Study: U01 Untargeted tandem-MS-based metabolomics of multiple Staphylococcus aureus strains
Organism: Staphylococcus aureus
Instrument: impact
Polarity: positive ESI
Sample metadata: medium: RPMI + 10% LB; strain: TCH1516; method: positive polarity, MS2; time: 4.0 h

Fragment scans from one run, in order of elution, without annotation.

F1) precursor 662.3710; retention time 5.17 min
116.0709 / 5
133.0610 / 6
148.0609 / 5
182.1054 / 5
199.1083 / 15
217.1321 / 6
227.0941 / 9
229.1635 / 14
230.1143 / 11
231.1005 / 6
233.1645 / 8
244.1287 / 9
245.1140 / 100
246.1179 / 15
297.1965 / 13
298.1750 / 15
298.2054 / 6
306.1448 / 6
312.1620 / 6
326.2093 / 7
342.1794 / 7
355.1558 / 6
397.2471 / 29
398.2465 / 8
455.2662 / 7
472.2882 / 6
478.2986 / 7
479.3157 / 5
496.3163 / 27
497.2998 / 7
555.3215 / 6
583.3260 / 28
584.3268 / 11
593.3857 / 15
594.3747 / 5
622.0282 / 12

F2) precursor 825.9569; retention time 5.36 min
86.0958 / 9
167.1208 / 8
197.1067 / 8
197.1283 / 9
209.0895 / 12
227.1064 / 27
229.1148 / 30
230.1129 / 37
245.1095 / 8
296.1944 / 25
298.1779 / 11
331.1534 / 15
342.1819 / 15
344.1792 / 100
345.1790 / 26
367.2739 / 12
384.1866 / 8
412.2252 / 9
427.2693 / 10
454.2370 / 12
455.2267 / 11
455.2717 / 11
486.2679 / 18
496.3130 / 9
527.2833 / 10
583.3230 / 52
584.3245 / 23
609.3322 / 13
626.3508 / 12
627.3544 / 15
679.4227 / 9
707.4005 / 11
707.4469 / 10
725.4135 / 31
726.4260 / 18
791.3342 / 12

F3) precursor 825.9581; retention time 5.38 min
120.0809 / 6
169.1338 / 6
195.0759 / 7
197.1313 / 15
199.1092 / 13
227.1019 / 36
228.1079 / 8
229.1158 / 11
230.1140 / 22
245.1285 / 13
247.1273 / 7
296.1976 / 24
313.1559 / 6
331.1611 / 20
338.1357 / 6
342.1810 / 9
344.1814 / 100
345.1848 / 21
395.2664 / 11
427.2750 / 7
455.2220 / 8
455.2651 / 20
472.2550 / 6
472.2892 / 7
486.2801 / 6
527.2807 / 12
566.3078 / 6
583.3257 / 43
584.3262 / 23
608.3462 / 8
626.3477 / 20
682.4102 / 6
707.4070 / 19
708.3973 / 14
725.4165 / 38
726.4247 / 20

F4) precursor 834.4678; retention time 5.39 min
101.0722 / 10
116.0726 / 8
169.1352 / 13
195.0712 / 8
197.1327 / 8
227.1045 / 36
229.1204 / 20
230.1154 / 43
245.1287 / 12
296.1999 / 16
331.1653 / 25
342.1829 / 20
344.1809 / 100
345.1855 / 24
346.1796 / 8
379.2342 / 11
395.2619 / 16
430.2246 / 13
454.2346 / 9
496.3134 / 8
527.2932 / 13
555.3258 / 11
583.3217 / 73
584.3183 / 11
626.3429 / 25
627.3034 / 8
672.3853 / 11
682.3954 / 10
707.3517 / 8
707.4138 / 20
708.4079 / 15
725.4176 / 57
726.4213 / 34
786.8988 / 8
809.4192 / 9
832.4525 / 9

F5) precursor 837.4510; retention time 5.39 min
169.1326 / 14
195.1108 / 16
197.1259 / 14
199.1073 / 15
209.0905 / 11
212.1052 / 19
227.1029 / 34
229.1212 / 12
230.1135 / 62
231.1145 / 12
245.1230 / 16
296.2001 / 16
331.1629 / 20
332.1598 / 13
344.1815 / 100
345.1873 / 23
395.2591 / 12
396.2658 / 15
397.2470 / 15
427.2691 / 16
454.2275 / 14
455.2596 / 14
496.3181 / 15
583.3265 / 29
584.3267 / 18
608.3481 / 17
626.3619 / 16
644.0071 / 13
672.3668 / 18
680.3435 / 13
707.4196 / 19
725.4197 / 35
726.4335 / 32
821.4095 / 13
829.4755 / 14
837.4580 / 20

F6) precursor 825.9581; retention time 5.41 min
173.1296 / 13
197.1304 / 42
199.1079 / 13
217.1320 / 24
227.1010 / 75
228.1040 / 13
229.1187 / 31
230.1137 / 44
244.1252 / 22
245.1288 / 21
280.1693 / 21
296.1966 / 39
298.1751 / 16
331.1602 / 46
338.1348 / 13
342.1756 / 13
344.1829 / 100
345.1821 / 25
395.2582 / 17
397.2409 / 13
455.2654 / 29
472.2987 / 18
473.2878 / 13
496.3070 / 13
555.3328 / 25
583.3232 / 87
584.3224 / 27
608.3453 / 17
609.3178 / 14
626.3464 / 41
682.4048 / 14
707.4048 / 36
708.4103 / 35
725.4202 / 61
726.4138 / 36
822.4742 / 20

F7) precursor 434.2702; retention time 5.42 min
86.0969 / 5
120.0796 / 17
126.0467 / 5
132.1014 / 5
169.1337 / 58
169.1718 / 10
171.0457 / 52
171.0914 / 6
172.0461 / 9
181.0655 / 15
184.1400 / 12
190.9502 / 4
195.1149 / 11
197.1277 / 88
198.1282 / 12
199.0743 / 65
200.0063 / 5
200.0766 / 13
213.0205 / 5
245.1219 / 5
268.2033 / 10
290.8612 / 5
294.1844 / 12
296.1963 / 100
297.1928 / 16
298.1928 / 6
306.1682 / 4
308.8712 / 4
314.1807 / 5
342.1770 / 12
365.2552 / 7
367.2669 / 12
381.0598 / 5
393.2526 / 14
395.2620 / 54
396.2656 / 12

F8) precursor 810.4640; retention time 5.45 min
120.0806 / 7
195.1134 / 6
208.1105 / 4
216.1463 / 4
229.1532 / 5
230.1125 / 7
245.1255 / 4
263.1402 / 36
264.1414 / 7
268.1651 / 4
269.2044 / 4
296.1951 / 4
308.1941 / 13
327.2177 / 4
328.0936 / 4
338.1747 / 4
340.1580 / 4
342.1855 / 4
344.1793 / 4
358.1475 / 4
360.1914 / 100
361.1886 / 12
391.2301 / 4
408.9596 / 5
409.2401 / 4
427.2850 / 5
437.1521 / 4
510.2324 / 4
537.3030 / 5
553.2658 / 5
573.2487 / 5
613.2464 / 4
620.3454 / 4
638.3044 / 5
638.3488 / 7
671.4204 / 4

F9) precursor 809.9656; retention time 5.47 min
129.0997 / 6
185.0425 / 6
200.1455 / 7
215.1219 / 7
228.1323 / 10
230.1181 / 11
230.1542 / 7
244.1259 / 23
245.1062 / 7
263.1359 / 49
264.1391 / 13
301.1209 / 8
309.1962 / 9
314.2217 / 7
327.2224 / 6
360.1915 / 100
361.1920 / 28
408.2188 / 8
409.2527 / 12
440.2551 / 8
448.2341 / 6
459.2497 / 8
500.2837 / 8
503.0449 / 6
537.3424 / 7
541.2689 / 10
583.3082 / 7
638.3505 / 16
639.2815 / 7
639.3372 / 8
737.4391 / 7
752.3577 / 6
754.2539 / 6
755.3148 / 7
764.4594 / 7
798.8034 / 8

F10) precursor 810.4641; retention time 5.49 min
84.0477 / 7
98.0642 / 6
129.1047 / 5
147.0859 / 10
153.0712 / 6
155.1181 / 5
175.1165 / 6
199.1093 / 7
210.0035 / 6
227.1100 / 6
229.1594 / 10
240.1608 / 6
244.1295 / 17
263.1373 / 38
264.1420 / 11
342.0184 / 6
360.1915 / 100
361.1997 / 23
392.2329 / 8
409.2415 / 10
418.9371 / 6
446.1955 / 5
447.1647 / 6
459.2608 / 9
516.8042 / 6
537.2728 / 8
548.3231 / 6
580.8480 / 7
604.6851 / 8
610.3484 / 6
638.3537 / 6
644.0092 / 13
655.3855 / 6
656.3794 / 6
658.0330 / 6
788.3720 / 7

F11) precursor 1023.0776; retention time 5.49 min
86.0961 / 4
139.0890 / 4
204.0584 / 4
215.1360 / 6
253.1342 / 4
263.1025 / 4
263.1362 / 24
304.1098 / 4
326.2108 / 5
340.1705 / 7
344.1880 / 5
360.1923 / 100
361.1948 / 18
362.1920 / 4
368.1710 / 4
399.2339 / 4
401.1752 / 4
408.1738 / 4
453.2430 / 9
459.2619 / 8
506.7792 / 4
522.2711 / 8
523.2617 / 5
537.3041 / 4
588.3050 / 4
620.3332 / 4
625.3552 / 4
635.3495 / 7
645.3406 / 4
653.3661 / 24
654.3725 / 6
770.8917 / 4
833.4444 / 4
842.9817 / 4
844.8192 / 4
960.6393 / 5

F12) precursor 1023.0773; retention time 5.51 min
263.1402 / 17
340.1569 / 3
357.1930 / 3
360.1904 / 100
361.1997 / 20
362.2086 / 7
409.2466 / 5
415.0197 / 3
427.2405 / 3
453.2379 / 4
454.2426 / 3
459.2648 / 7
523.2845 / 5
626.3881 / 3
635.3563 / 4
637.3828 / 3
638.3533 / 4
653.3562 / 10
654.3464 / 4
768.9088 / 3
855.4919 / 6

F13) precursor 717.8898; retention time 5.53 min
120.0818 / 8
169.1329 / 35
217.1353 / 6
245.1149 / 100
268.1999 / 19
296.1967 / 11
310.1438 / 27
326.2112 / 7
342.1834 / 25
343.1850 / 7
357.1847 / 7
358.2134 / 14
359.2200 / 7
381.2180 / 46
382.2121 / 7
409.2091 / 68
410.2165 / 26
427.2729 / 8
455.2601 / 25
456.2650 / 9
457.2636 / 7
463.2709 / 7
472.2967 / 8
480.2896 / 9
481.2907 / 8
508.2773 / 42
509.2846 / 23
510.2758 / 8
555.3300 / 20
556.3242 / 6
583.3259 / 62
584.3350 / 12
585.3406 / 8
607.3434 / 7
682.3888 / 10
683.3944 / 7

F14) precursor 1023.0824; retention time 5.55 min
119.1064 / 5
126.0556 / 5
197.1303 / 4
229.1532 / 4
263.1369 / 17
264.1397 / 7
265.1406 / 5
340.1554 / 8
360.1926 / 100
361.1963 / 25
381.2463 / 4
415.2232 / 4
442.2192 / 3
453.2436 / 7
459.2568 / 7
487.2726 / 3
522.2668 / 4
540.2737 / 3
541.2488 / 4
591.5454 / 4
635.3467 / 4
636.3555 / 4
650.7068 / 3
653.3537 / 12
654.3667 / 7
654.5315 / 4
694.3547 / 4
704.9382 / 3
758.8046 / 4
763.6859 / 3
834.4606 / 7
863.3435 / 4
866.8009 / 4
877.9228 / 4
933.5380 / 4
934.5278 / 7

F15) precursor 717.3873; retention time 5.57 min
120.0801 / 8
136.0738 / 7
167.1157 / 8
169.1331 / 55
171.1522 / 10
183.1541 / 11
195.0731 / 8
197.1282 / 20
209.0953 / 9
217.1333 / 10
227.1048 / 7
245.1140 / 100
268.1983 / 14
292.1314 / 14
296.1994 / 10
310.1393 / 32
342.1770 / 22
381.2138 / 35
382.2151 / 9
409.2069 / 84
410.2143 / 12
427.2677 / 9
455.2677 / 22
456.2816 / 7
472.2903 / 12
480.2764 / 16
487.2722 / 7
508.2758 / 47
509.2848 / 15
555.3224 / 10
583.3243 / 55
584.3291 / 17
585.3223 / 7
608.3567 / 7
622.2696 / 7
682.3937 / 15

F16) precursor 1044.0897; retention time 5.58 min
200.1365 / 4
242.1482 / 3
245.1133 / 100
246.1146 / 8
314.1898 / 5
342.1805 / 8
355.1631 / 9
356.1388 / 6
356.1629 / 4
373.1710 / 4
409.2413 / 3
455.2628 / 7
456.2708 / 4
472.2988 / 4
555.3303 / 5
583.3195 / 33
584.3281 / 9
638.3621 / 5
682.3862 / 5
827.4274 / 28
828.4294 / 21
829.4415 / 6
865.4751 / 8
926.4988 / 5
934.5691 / 3
1032.6182 / 9
1033.6121 / 5

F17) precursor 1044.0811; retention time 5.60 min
148.0595 / 4
209.0913 / 4
228.1354 / 4
245.1129 / 100
246.1161 / 10
247.1227 / 4
314.1828 / 6
342.1811 / 11
355.1632 / 7
373.1711 / 5
374.1758 / 3
409.2458 / 4
455.2687 / 11
472.2940 / 7
473.2961 / 5
537.3102 / 3
555.3298 / 5
583.3254 / 39
584.3292 / 9
638.3590 / 4
682.3830 / 3
811.4149 / 3
827.4310 / 42
828.4316 / 21
829.4305 / 4
865.4823 / 4
926.4817 / 4
1032.6271 / 7
1033.6134 / 5

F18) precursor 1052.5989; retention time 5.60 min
209.0875 / 5
228.1327 / 7
245.1130 / 100
246.1161 / 18
308.1995 / 7
325.1985 / 5
342.1839 / 5
355.1612 / 5
356.1349 / 4
373.1729 / 5
409.2490 / 7
427.2722 / 6
455.2737 / 7
472.2961 / 5
486.2734 / 7
555.3292 / 5
583.3251 / 29
584.3289 / 14
678.8895 / 5
682.3942 / 9
819.4662 / 4
827.4335 / 49
828.4280 / 24
849.4055 / 5
865.4786 / 10
866.4744 / 4
926.5046 / 9
933.5598 / 7
941.0110 / 37
941.5082 / 20
942.0114 / 5
942.4998 / 4
942.5416 / 5
1032.6357 / 8
1033.5854 / 5
1033.6405 / 7

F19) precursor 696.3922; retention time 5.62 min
120.0788 / 12
148.0623 / 5
155.1181 / 5
169.1313 / 8
183.1112 / 8
197.1295 / 7
200.1396 / 59
209.0999 / 6
217.1338 / 14
228.1376 / 6
245.1139 / 100
246.1210 / 10
296.1966 / 5
308.1936 / 6
341.1976 / 6
342.1826 / 21
343.1861 / 6
358.2040 / 5
396.2647 / 5
409.2292 / 5
427.2692 / 16
455.2722 / 20
458.2738 / 5
467.7777 / 5
472.2877 / 7
473.2788 / 11
537.3039 / 14
555.3354 / 7
583.3260 / 28
584.3333 / 18
585.3293 / 5
611.3259 / 5
620.3423 / 10
622.0309 / 11
638.3574 / 8
639.3428 / 12

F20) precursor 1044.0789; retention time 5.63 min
245.1132 / 100
246.1233 / 7
247.1194 / 3
342.1823 / 9
355.1632 / 3
356.1426 / 5
358.2173 / 3
373.1714 / 7
427.2676 / 4
455.2681 / 7
472.2880 / 3
487.2737 / 3
555.3351 / 3
583.3217 / 23
584.3339 / 13
585.3334 / 4
638.3511 / 3
639.3397 / 4
682.3967 / 5
827.4281 / 45
828.4315 / 18
829.4363 / 5
865.4777 / 4
926.4963 / 3
933.5394 / 4
1032.5995 / 6
1032.6444 / 7
1033.6104 / 7

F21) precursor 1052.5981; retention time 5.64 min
148.0597 / 5
200.1408 / 11
228.1298 / 4
245.1118 / 100
246.1149 / 11
316.9984 / 9
325.1877 / 5
342.1890 / 4
344.1842 / 7
355.1610 / 5
356.1436 / 10
373.1699 / 11
443.3699 / 4
455.2716 / 7
458.9267 / 5
487.2792 / 4
583.3288 / 26
584.3210 / 11
639.3683 / 5
682.3961 / 5
818.9586 / 4
819.4669 / 5
819.9723 / 5
827.4250 / 37
828.4336 / 10
829.4276 / 5
849.4336 / 8
865.4804 / 6
921.5131 / 4
926.4910 / 5
941.0125 / 10
941.5013 / 15
942.0065 / 9
951.1115 / 4
1032.6248 / 7
1033.6078 / 4

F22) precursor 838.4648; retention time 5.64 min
167.1143 / 4
169.1339 / 4
197.1273 / 5
217.1334 / 9
226.1193 / 7
245.1152 / 100
246.1164 / 6
340.1561 / 14
342.1791 / 17
425.2576 / 5
427.2711 / 6
453.2488 / 16
455.2649 / 11
473.2874 / 4
486.2619 / 5
537.2960 / 4
540.2780 / 5
545.7979 / 4
555.3365 / 4
583.3231 / 28
584.3271 / 12
585.3246 / 5
610.3549 / 5
620.3674 / 5
625.3643 / 5
635.3542 / 4
638.3475 / 11
639.3555 / 6
653.3663 / 17
654.3715 / 11
793.4216 / 4
821.4061 / 15
822.4245 / 6
827.4188 / 9
828.4270 / 5
834.4557 / 4

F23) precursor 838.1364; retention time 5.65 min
226.1171 / 16
230.1150 / 6
245.1141 / 100
246.1160 / 16
296.1985 / 6
298.1790 / 6
340.1623 / 29
342.1823 / 14
355.1670 / 7
357.1929 / 6
358.2126 / 6
409.2541 / 6
425.2537 / 6
427.2696 / 12
453.2422 / 16
455.2680 / 17
472.2875 / 13
473.2933 / 7
486.2737 / 9
522.2686 / 5
537.3128 / 9
540.2875 / 6
555.3323 / 6
583.3257 / 41
584.3317 / 8
635.3571 / 8
636.3290 / 6
638.3433 / 14
639.3531 / 7
653.3668 / 19
654.3618 / 8
760.4408 / 6
821.4164 / 16
822.4262 / 11
827.4381 / 20
828.4324 / 8

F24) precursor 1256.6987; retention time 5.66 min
245.1127 / 79
246.1173 / 10
340.1649 / 8
355.1719 / 6
356.1625 / 7
357.1506 / 5
373.1708 / 22
374.1753 / 5
453.2428 / 14
455.2676 / 13
472.2968 / 7
473.2954 / 4
486.2824 / 6
522.2643 / 5
540.2742 / 8
583.3251 / 47
584.3272 / 21
585.3290 / 7
635.3458 / 11
636.3445 / 9
638.3542 / 8
653.3630 / 56
654.3632 / 23
682.4016 / 11
683.4011 / 4
730.3801 / 5
827.4302 / 100
828.4288 / 50
829.4372 / 16
926.4849 / 8
927.4891 / 12
933.5638 / 8
934.5359 / 6
1025.5656 / 5
1032.6151 / 13
1033.6108 / 11

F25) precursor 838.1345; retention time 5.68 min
169.1337 / 5
173.1278 / 7
195.1119 / 7
197.1288 / 10
226.1185 / 8
245.1146 / 100
246.1204 / 12
294.1831 / 4
296.1992 / 7
340.1634 / 16
342.1808 / 13
343.1841 / 5
355.1641 / 7
395.2636 / 5
425.2565 / 8
426.2424 / 5
427.2703 / 9
453.2447 / 16
455.2675 / 11
472.2941 / 6
473.2935 / 5
486.2750 / 5
555.3308 / 6
583.3266 / 31
584.3291 / 10
635.3547 / 7
636.3332 / 6
638.3563 / 11
639.3472 / 4
653.3638 / 20
654.3679 / 6
793.4294 / 4
821.4280 / 14
822.4066 / 7
827.4359 / 15
828.4328 / 6

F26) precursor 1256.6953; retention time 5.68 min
217.1329 / 6
226.1189 / 9
245.1128 / 77
246.1079 / 9
340.1678 / 5
342.1778 / 8
355.1587 / 8
373.1697 / 10
453.2480 / 22
455.2640 / 14
472.2880 / 7
537.3149 / 5
540.2755 / 7
555.3173 / 7
583.3232 / 53
584.3320 / 15
585.3224 / 6
625.3569 / 6
635.3595 / 6
636.3345 / 12
637.3505 / 7
638.3431 / 12
653.3593 / 36
654.3569 / 19
682.4044 / 10
827.4291 / 100
828.4296 / 47
829.4229 / 15
830.4389 / 6
926.5048 / 9
927.4915 / 7
933.5276 / 5
1032.6050 / 8
1033.6239 / 11
1034.6361 / 5
1061.6049 / 6

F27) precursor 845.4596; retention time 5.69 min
120.0756 / 5
173.1269 / 7
183.1471 / 6
197.1355 / 6
223.1303 / 5
226.1165 / 7
245.1124 / 100
246.1152 / 10
280.2127 / 6
296.1938 / 7
316.9857 / 6
340.1591 / 11
342.1848 / 8
344.1890 / 6
355.1661 / 6
426.2482 / 9
453.2446 / 16
454.2407 / 18
455.2758 / 11
472.2923 / 6
486.7724 / 7
531.2961 / 6
546.2884 / 6
550.3021 / 6
583.3221 / 35
584.3256 / 9
585.3288 / 6
611.3609 / 5
635.3404 / 8
636.3427 / 8
638.3528 / 8
653.3629 / 22
654.3817 / 6
682.3905 / 6
827.4212 / 13
843.4073 / 32

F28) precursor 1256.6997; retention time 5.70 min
148.0670 / 7
181.0980 / 7
226.1232 / 5
245.1135 / 75
246.1166 / 12
340.1592 / 9
342.1835 / 11
355.1566 / 5
373.1725 / 14
425.2421 / 9
453.2537 / 11
455.2642 / 16
472.2932 / 5
486.2670 / 6
522.2689 / 6
540.2858 / 9
555.3253 / 6
583.3221 / 46
584.3296 / 26
620.3353 / 6
635.3608 / 8
636.3448 / 10
638.3510 / 11
653.3608 / 37
654.3632 / 18
682.4000 / 6
730.3864 / 6
827.4313 / 100
828.4351 / 48
829.4331 / 10
926.4910 / 7
927.4854 / 6
1032.6124 / 10
1033.6050 / 12
1034.6067 / 6
1221.6808 / 5

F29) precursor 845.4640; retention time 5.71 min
169.1315 / 6
181.0971 / 13
227.1045 / 7
228.1274 / 6
230.1131 / 10
245.1137 / 100
246.1212 / 9
296.1932 / 8
340.1585 / 25
341.1599 / 5
342.1817 / 21
357.1512 / 5
409.2395 / 5
425.2561 / 12
436.2180 / 6
453.2411 / 17
455.2710 / 9
472.2830 / 6
522.2626 / 6
537.2914 / 8
538.3287 / 6
583.3226 / 31
584.3458 / 9
585.3250 / 7
609.0279 / 5
620.3438 / 5
638.3515 / 9
653.3585 / 13
654.3642 / 10
659.1096 / 5
685.3757 / 6
804.4301 / 6
827.4352 / 10
828.4410 / 8
843.3201 / 7
843.3972 / 51

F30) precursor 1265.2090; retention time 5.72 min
135.0027 / 8
245.0532 / 8
245.1120 / 100
246.1199 / 17
340.1664 / 11
344.1767 / 9
355.1610 / 10
356.1685 / 10
357.1868 / 14
373.1776 / 13
425.2444 / 8
453.2383 / 21
454.2475 / 11
455.2732 / 10
456.2639 / 8
540.2842 / 9
583.3234 / 47
584.3185 / 15
635.3652 / 12
636.3644 / 8
644.0096 / 27
653.3702 / 38
654.3397 / 13
654.3726 / 15
675.3355 / 13
683.3971 / 13
827.4276 / 84
828.4320 / 45
829.4248 / 10
834.4582 / 11
926.4973 / 10
927.4930 / 11
933.5300 / 9
1157.8422 / 8
1221.6910 / 8
1256.7094 / 7

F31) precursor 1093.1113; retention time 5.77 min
199.1068 / 4
227.1047 / 26
228.1039 / 3
229.1204 / 12
247.1279 / 10
308.1900 / 5
326.1372 / 4
326.1727 / 4
338.1302 / 3
342.1749 / 8
344.1841 / 100
345.1829 / 26
346.1897 / 8
454.2342 / 5
455.2606 / 6
472.2863 / 9
473.2630 / 4
537.3136 / 3
583.3249 / 31
584.3222 / 7
585.3259 / 7
636.3602 / 5
638.3502 / 4
644.0080 / 3
683.3795 / 3
764.4324 / 5
865.4912 / 4
866.5023 / 4
926.4988 / 45
927.5092 / 29
928.5176 / 6
934.5579 / 3
1025.6143 / 5
1026.5476 / 5
1032.6058 / 8
1033.6047 / 8

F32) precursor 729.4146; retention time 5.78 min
118.0883 / 8
167.1173 / 10
183.1109 / 9
195.1143 / 12
199.1072 / 28
200.1402 / 63
201.1458 / 9
209.0916 / 11
227.1029 / 37
228.1072 / 9
228.1339 / 27
229.1190 / 15
245.1279 / 17
247.1322 / 13
308.1926 / 13
310.6778 / 9
314.1911 / 10
342.1800 / 29
343.1866 / 13
344.1815 / 100
345.1871 / 14
368.2067 / 12
391.2357 / 9
427.2762 / 11
455.2636 / 31
456.2649 / 11
467.2763 / 15
472.2906 / 22
486.2756 / 13
555.3467 / 10
583.3221 / 63
584.3251 / 24
620.3407 / 11
638.3553 / 27
639.3588 / 9
682.3935 / 13

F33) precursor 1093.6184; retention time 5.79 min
227.1027 / 17
229.1182 / 6
247.1304 / 4
342.1814 / 7
344.1830 / 100
345.1861 / 19
454.2267 / 5
455.2665 / 6
472.2443 / 8
472.2951 / 4
583.3248 / 22
584.3246 / 8
638.3503 / 7
865.4821 / 10
926.4986 / 37
927.5043 / 23
928.5067 / 8
1025.5721 / 4
1032.6055 / 6

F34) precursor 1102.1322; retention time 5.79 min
120.0807 / 4
199.1055 / 10
200.1365 / 8
227.1014 / 23
229.1169 / 5
247.1287 / 8
280.2129 / 3
308.1914 / 7
342.1820 / 6
344.1812 / 100
345.1848 / 21
454.2305 / 8
455.2649 / 7
472.2491 / 4
473.2400 / 3
583.3228 / 20
584.3271 / 8
585.3193 / 4
638.3434 / 7
809.4119 / 4
865.4742 / 5
866.4790 / 4
926.5005 / 31
927.4911 / 21
928.5058 / 7
933.5391 / 4
990.5460 / 13
991.0394 / 19
991.5453 / 7
1025.5620 / 4
1032.6021 / 5
1033.5955 / 3

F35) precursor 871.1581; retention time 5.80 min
120.0801 / 12
197.1354 / 5
199.1065 / 22
226.1167 / 14
227.1048 / 31
229.1159 / 12
245.1275 / 5
247.1298 / 10
296.1990 / 7
340.1607 / 19
342.1778 / 12
344.1821 / 100
345.1852 / 17
425.2535 / 7
427.2649 / 8
453.2427 / 20
454.2419 / 9
455.2659 / 20
472.2485 / 6
472.2930 / 10
473.2891 / 6
486.2705 / 6
522.2676 / 6
537.3013 / 9
555.3362 / 6
583.3234 / 54
584.3318 / 21
635.3554 / 11
636.3385 / 12
638.3535 / 19
653.3568 / 32
654.3596 / 10
682.4048 / 8
809.4130 / 6
834.4839 / 7
835.4710 / 5

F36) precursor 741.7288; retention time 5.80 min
112.0408 / 8
126.0547 / 9
136.0753 / 12
155.1236 / 12
183.1494 / 10
184.1107 / 10
197.1296 / 9
200.1399 / 100
201.1455 / 19
211.1409 / 13
227.1051 / 11
245.1171 / 11
247.1325 / 9
296.2008 / 10
305.6771 / 8
313.1475 / 10
343.1777 / 8
344.2043 / 7
412.7305 / 8
422.2436 / 8
426.2259 / 7
516.8218 / 7
579.6210 / 7
584.3159 / 7
600.9824 / 8
630.9575 / 7
632.9788 / 11
633.3286 / 12
633.6655 / 16
633.9952 / 20
646.8625 / 8
666.0119 / 35
666.3599 / 39
666.6891 / 10
667.0436 / 8
668.3301 / 7

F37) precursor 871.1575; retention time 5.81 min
169.1318 / 8
195.1119 / 7
197.1285 / 9
199.1068 / 20
217.1335 / 5
226.1185 / 16
227.1012 / 43
229.1165 / 14
245.1265 / 8
247.1295 / 8
296.1949 / 8
340.1623 / 22
342.1821 / 14
344.1805 / 100
345.1840 / 16
425.2526 / 11
427.2709 / 10
453.2460 / 22
454.2404 / 8
455.2641 / 19
456.2721 / 7
472.2382 / 6
472.2876 / 13
537.3045 / 5
540.2825 / 8
555.3294 / 10
583.3218 / 43
584.3246 / 17
620.3336 / 5
635.3494 / 11
636.3469 / 7
638.3472 / 12
653.3548 / 26
654.3621 / 13
682.3839 / 7
834.4699 / 8

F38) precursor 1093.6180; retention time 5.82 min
120.0801 / 4
199.1064 / 8
227.1017 / 21
228.1048 / 3
229.1222 / 6
242.1492 / 3
247.1263 / 4
342.1814 / 8
344.1805 / 100
345.1837 / 17
454.2240 / 4
455.2639 / 7
456.2700 / 3
472.2452 / 8
473.2942 / 4
583.3245 / 29
584.3288 / 10
585.3254 / 6
638.3558 / 5
639.3514 / 5
682.3909 / 4
865.4721 / 6
866.4737 / 4
926.4996 / 43
927.4990 / 26
928.4993 / 8
1025.5669 / 4
1032.6031 / 7
1033.6091 / 6

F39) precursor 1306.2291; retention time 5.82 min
199.1062 / 4
226.1187 / 8
227.1017 / 13
229.1200 / 5
340.1590 / 8
342.1805 / 5
344.1807 / 100
345.1838 / 26
453.2491 / 9
454.2319 / 6
455.2597 / 12
472.2422 / 13
473.2425 / 4
522.2783 / 5
540.2780 / 7
555.3285 / 4
583.3242 / 37
584.3279 / 13
585.3189 / 6
625.3732 / 4
635.3506 / 13
636.3451 / 9
638.3550 / 5
653.3588 / 41
654.3644 / 14
682.3988 / 7
750.4139 / 4
926.4904 / 82
927.4971 / 50
928.4938 / 10
960.5514 / 5
1025.5641 / 8
1026.5773 / 6
1032.6066 / 11
1033.6035 / 6
1061.5941 / 4

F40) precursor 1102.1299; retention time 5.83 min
199.1079 / 6
200.1399 / 7
227.1030 / 19
228.1052 / 5
228.1351 / 4
229.1212 / 4
308.1982 / 6
342.1814 / 4
344.1818 / 100
345.1837 / 12
409.2503 / 4
454.2286 / 4
455.2086 / 4
455.2615 / 4
472.2397 / 5
472.2849 / 4
583.3270 / 26
584.3295 / 6
636.3666 / 5
638.3425 / 5
639.3713 / 3
764.4381 / 5
765.4108 / 4
827.4252 / 4
865.4818 / 6
866.4587 / 3
926.4988 / 38
927.5069 / 25
928.5078 / 6
933.5341 / 5
990.5464 / 24
991.0530 / 14
991.5585 / 9
1025.5441 / 3
1032.5929 / 6
1033.6033 / 4
